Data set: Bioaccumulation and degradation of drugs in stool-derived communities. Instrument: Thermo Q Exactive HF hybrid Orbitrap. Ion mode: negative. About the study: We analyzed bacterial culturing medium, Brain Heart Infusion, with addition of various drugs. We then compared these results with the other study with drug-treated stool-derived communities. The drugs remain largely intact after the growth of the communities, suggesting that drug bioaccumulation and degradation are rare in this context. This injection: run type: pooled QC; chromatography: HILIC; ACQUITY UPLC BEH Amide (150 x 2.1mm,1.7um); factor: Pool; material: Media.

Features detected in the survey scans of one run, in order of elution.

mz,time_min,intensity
247.119,0.60,2.9e5
207.051,0.60,2.7e5
279.108,0.60,2.5e5
333.028,0.60,2.1e5
199.978,0.60,2.0e5
345.080,0.60,1.8e5
382.199,0.61,1.4e6
218.085,0.61,1.4e6
260.970,0.61,1.1e6
186.023,0.61,9.4e5
271.166,0.61,6.9e5
229.033,0.61,6.4e5
249.153,0.61,5.1e5
323.098,0.61,4.9e5
199.072,0.61,2.4e5
317.172,0.61,2.4e5
108.045,0.61,2.2e5
262.108,0.61,2.1e5
301.973,0.61,2.1e5
274.093,0.61,2.0e5
115.076,0.61,1.9e5
289.156,0.61,1.8e5
331.022,0.61,1.6e5
123.019,0.61,1.6e5
147.044,0.61,1.5e5
143.051,0.61,1.4e5
179.046,0.61,1.3e5
233.049,0.61,1.3e5
289.974,0.61,1.3e5
319.012,0.61,1.2e5
149.002,0.61,1.2e5
142.032,0.61,9.2e5
220.098,0.61,5.9e5
230.082,0.61,3.3e5
360.168,0.61,3.0e5
198.077,0.61,2.7e5
202.072,0.61,2.5e5
295.086,0.61,2.3e5
358.166,0.61,2.0e5
124.991,0.61,1.4e5
278.140,0.61,1.3e5
250.941,0.61,1.2e5
305.114,0.62,1.0e6
185.081,0.62,9.0e5
358.150,0.62,7.0e5
99.044,0.62,5.7e5
202.964,0.62,5.7e5
257.114,0.62,5.1e5
171.027,0.62,2.8e5
275.140,0.62,2.7e5
127.000,0.62,2.6e5
128.071,0.62,2.6e5
185.962,0.62,2.0e5
180.030,0.62,2.0e5
339.156,0.62,1.9e5
359.097,0.62,1.3e5
175.097,0.62,1.3e5
257.151,0.63,8.9e5
78.985,0.63,7.6e5
203.056,0.63,6.5e5
180.981,0.63,4.9e5
206.997,0.63,3.7e5
228.033,0.63,3.7e5
307.152,0.63,2.5e5
451.293,0.63,2.3e5
283.166,0.63,1.7e5
184.043,0.63,1.5e5
125.024,0.63,4.3e5
303.156,0.63,3.4e5
331.178,0.63,3.0e5
212.038,0.63,2.0e5
241.029,0.63,1.8e5
63.961,0.63,1.6e5
216.124,0.63,1.6e5
264.019,0.64,3.0e5
318.028,0.64,2.6e5
240.086,0.64,2.1e5
288.109,0.64,1.7e5
371.144,0.64,1.6e5
286.141,0.64,1.3e5
204.066,0.64,1.2e5
139.051,0.65,9.1e5
144.045,0.65,8.6e5
231.124,0.65,3.7e5
178.965,0.65,2.6e5
208.856,0.65,2.1e5
286.091,0.65,1.6e5
111.957,0.65,1.4e5
207.931,0.65,1.2e5
236.831,0.65,1.2e5
189.858,0.65,8.1e5
308.099,0.65,3.3e5
349.137,0.65,2.5e5
235.093,0.65,2.2e5
191.855,0.65,1.5e5
187.861,0.66,1.3e6
320.146,0.66,9.1e5
263.850,0.66,4.1e5
334.162,0.66,3.3e5
352.008,0.66,2.5e5
139.039,0.66,1.4e5
131.034,0.67,9.1e5
366.152,0.67,2.4e5
334.126,0.67,1.3e5
290.869,0.68,8.3e5
170.884,0.68,2.6e5
141.867,0.68,1.6e5
207.918,0.68,6.9e5
195.935,0.68,4.4e5
306.131,0.68,3.1e5
204.070,0.68,2.1e5
162.939,0.68,2.0e5
257.819,0.68,1.8e5
141.055,0.68,1.8e5
191.056,0.68,1.7e5
168.886,0.69,8.2e5
224.909,0.69,6.9e5
240.902,0.69,4.0e5
121.076,0.69,2.2e5
364.173,0.69,1.4e5
239.904,0.70,1.4e6
248.922,0.70,1.2e6
114.055,0.70,7.5e5
245.895,0.70,5.8e5
212.884,0.70,5.4e5
264.088,0.70,4.7e5
102.985,0.70,4.7e5
195.953,0.70,4.3e5
103.919,0.70,3.5e5
292.896,0.70,3.5e5
320.110,0.70,3.5e5
213.916,0.70,3.1e5
122.893,0.70,2.9e5
232.028,0.70,2.9e5
186.897,0.70,2.7e5
272.093,0.70,2.6e5
163.928,0.70,2.2e5
255.822,0.70,2.1e5
60.475,0.70,1.8e5
308.967,0.70,1.7e5
140.017,0.70,1.5e5
210.854,0.70,1.3e5
202.929,0.70,1.2e5
124.040,0.70,1.2e6
230.103,0.70,1.2e6
239.067,0.70,8.5e5
149.027,0.70,7.4e5
157.050,0.70,6.4e5
337.993,0.70,5.2e5
221.077,0.70,3.1e5
388.136,0.70,2.9e5
126.055,0.70,2.3e5
293.097,0.70,2.0e5
149.912,0.70,1.9e5
113.008,0.70,1.9e5
60.474,0.70,1.9e5
184.007,0.70,1.8e5
193.910,0.70,1.6e5
124.983,0.70,1.6e5
404.105,0.70,1.5e5
590.247,0.70,1.2e5
265.104,0.71,6.7e5
278.068,0.71,3.0e5
153.019,0.71,2.6e5
272.076,0.71,1.6e5
253.047,0.71,1.5e5
316.102,0.71,1.3e5
249.922,0.71,1.2e5
431.215,0.71,1.2e5
111.008,0.72,4.3e5
351.918,0.72,2.2e5
405.199,0.72,1.7e5
385.993,0.72,1.4e5
290.009,0.72,1.4e5
362.157,0.72,1.3e5
352.118,0.72,1.3e5
112.980,0.72,1.3e5
375.191,0.73,5.2e5
168.041,0.73,4.4e5
189.040,0.73,3.4e5
269.078,0.73,2.8e5
171.946,0.73,2.7e5
63.992,0.73,1.8e5
172.007,0.73,1.8e5
256.065,0.73,1.4e5
321.002,0.73,1.3e5
243.060,0.73,1.2e5
188.949,0.73,1.1e6
187.042,0.73,1.0e6
128.017,0.73,5.8e5
190.050,0.73,4.8e5
175.061,0.73,4.7e5
411.131,0.73,3.4e5
292.115,0.73,2.8e5
186.045,0.73,2.7e5
291.200,0.73,2.2e5
144.959,0.73,2.2e5
112.040,0.73,2.2e5
233.947,0.73,2.1e5
349.116,0.73,1.7e5
179.001,0.73,1.6e5
476.127,0.73,1.6e5
102.055,0.73,1.5e5
100.076,0.73,1.5e5
343.126,0.73,1.4e5
360.142,0.73,1.2e5
218.013,0.74,6.4e5
216.056,0.74,4.3e5
157.011,0.74,3.6e5
209.066,0.74,3.1e5
320.074,0.74,2.2e5
394.141,0.74,1.8e5
280.130,0.74,1.4e5
197.093,0.74,1.3e5
232.975,0.74,1.3e5
368.219,0.74,1.3e5
227.140,0.75,1.9e5
97.029,0.75,1.4e5
99.008,0.75,1.3e5
184.061,0.75,1.3e6
71.013,0.75,5.0e5
175.097,0.75,4.2e5
184.097,0.75,3.7e5
277.184,0.75,2.4e5
170.045,0.75,2.2e5
249.098,0.75,1.9e5
162.839,0.75,1.5e5
385.188,0.75,1.3e5
163.039,0.76,1.4e6
119.034,0.76,1.2e6
94.994,0.76,1.1e6
246.067,0.76,5.4e5
527.251,0.76,4.4e5
125.035,0.76,4.1e5
155.011,0.76,3.1e5
147.026,0.76,3.0e5
286.120,0.76,2.7e5
297.145,0.76,1.3e5
250.072,0.77,5.9e5
243.098,0.77,2.9e5
332.125,0.77,2.7e5
303.083,0.77,2.4e5
268.060,0.77,2.2e5
145.031,0.77,1.9e5
91.054,0.77,1.5e5
233.028,0.77,1.4e5
82.953,0.77,1.2e6
245.093,0.77,5.2e5
290.034,0.77,3.4e5
303.125,0.77,3.3e5
152.035,0.77,2.8e5
132.867,0.77,2.5e5
160.841,0.77,2.0e5
386.199,0.77,1.8e5
343.924,0.77,1.6e5
342.172,0.77,1.5e5
369.044,0.77,1.3e5
207.008,0.77,1.2e5
87.044,0.78,1.0e6
250.108,0.78,8.8e5
111.019,0.78,8.2e5
180.066,0.78,7.3e5
216.930,0.78,3.7e5
208.061,0.78,2.8e5
190.017,0.78,2.3e5
230.960,0.78,2.3e5
194.988,0.78,2.2e5
345.135,0.78,1.9e5
289.141,0.78,1.7e5
205.029,0.78,1.4e5
192.115,0.78,1.2e5
317.078,0.78,1.2e5
174.077,0.79,1.2e6
253.002,0.79,1.0e6
411.103,0.79,3.6e5
237.041,0.79,2.6e5
345.921,0.79,2.0e5
173.056,0.79,1.9e5
281.025,0.79,1.4e5
267.099,0.79,1.2e6
184.079,0.79,2.9e5
358.167,0.79,2.7e5
329.013,0.80,8.0e5
153.041,0.80,6.3e5
201.088,0.80,4.9e5
467.097,0.80,4.3e5
156.030,0.80,3.8e5
297.075,0.80,3.5e5
317.125,0.80,3.3e5
217.071,0.80,2.2e5
195.077,0.80,2.1e5
245.049,0.80,2.0e5
146.053,0.80,1.9e5
214.072,0.80,1.8e5
100.003,0.80,1.6e5
213.022,0.80,1.4e5
311.125,0.80,1.4e5
389.154,0.81,1.1e6
376.156,0.81,9.8e5
84.950,0.81,6.8e5
251.070,0.81,6.8e5
232.119,0.81,6.3e5
324.010,0.81,5.2e5
255.135,0.81,4.3e5
255.018,0.81,4.3e5
496.283,0.81,2.7e5
491.251,0.81,2.6e5
169.017,0.81,2.2e5
245.067,0.81,2.1e5
134.864,0.81,1.9e5
354.081,0.81,1.9e5
229.083,0.81,1.8e5
240.088,0.81,1.8e5
188.002,0.81,1.5e5
241.041,0.81,1.4e5
239.104,0.81,1.4e5
416.209,0.81,1.3e5
91.793,0.81,1.3e5
213.124,0.81,1.3e5
196.061,0.81,1.3e6
309.101,0.81,1.1e6
366.166,0.81,4.9e5
197.056,0.81,3.6e5
362.141,0.81,3.4e5
357.167,0.81,3.0e5
138.055,0.81,2.9e5
441.168,0.81,2.7e5
420.182,0.81,2.4e5
183.780,0.81,2.4e5
233.012,0.81,2.4e5
182.387,0.81,2.3e5
316.119,0.81,2.2e5
509.209,0.81,2.1e5
94.029,0.81,2.0e5
605.182,0.81,1.9e5
427.225,0.81,1.8e5
439.256,0.81,1.8e5
329.141,0.81,1.3e5
415.168,0.81,1.3e5
374.144,0.82,1.1e6
301.140,0.82,8.6e5
94.994,0.82,7.4e5
219.059,0.82,7.3e5
295.109,0.82,6.6e5
243.135,0.82,6.3e5
283.130,0.82,5.6e5
112.016,0.82,5.4e5
127.039,0.82,5.1e5
283.007,0.82,4.1e5
184.080,0.82,3.7e5
217.108,0.82,3.6e5
246.078,0.82,3.5e5
187.061,0.82,3.1e5
248.060,0.82,3.1e5
226.018,0.82,2.5e5
394.198,0.82,2.1e5
459.136,0.82,1.9e5
457.068,0.82,1.8e5
179.038,0.82,1.8e5
196.097,0.82,1.7e5
261.098,0.82,1.7e5
212.093,0.82,1.5e5
405.128,0.82,1.5e5
292.115,0.82,1.4e5
272.114,0.82,1.3e5
151.006,0.83,9.6e5
342.203,0.83,8.5e5
331.156,0.83,7.4e5
328.157,0.83,4.3e5
370.016,0.83,4.2e5
257.078,0.83,3.1e5
171.029,0.83,3.1e5
266.115,0.83,2.9e5
232.028,0.83,2.5e5
269.114,0.83,2.5e5
260.078,0.83,2.4e5
237.096,0.83,2.3e5
413.209,0.83,2.3e5
381.019,0.83,1.6e5
226.093,0.83,1.3e5
212.056,0.83,1.2e5
216.087,0.83,1.1e6
229.119,0.83,1.1e6
231.087,0.83,8.7e5
480.172,0.83,8.3e5
425.209,0.83,6.0e5
111.024,0.83,5.0e5
257.067,0.83,3.9e5
111.023,0.83,3.9e5
227.089,0.83,3.7e5
424.225,0.83,3.2e5
303.099,0.83,3.0e5
246.991,0.83,2.9e5
256.950,0.83,2.7e5
239.997,0.83,2.1e5
111.026,0.83,2.1e5
102.019,0.83,2.0e5
290.107,0.83,2.0e5
271.166,0.83,1.8e5
313.032,0.83,1.8e5
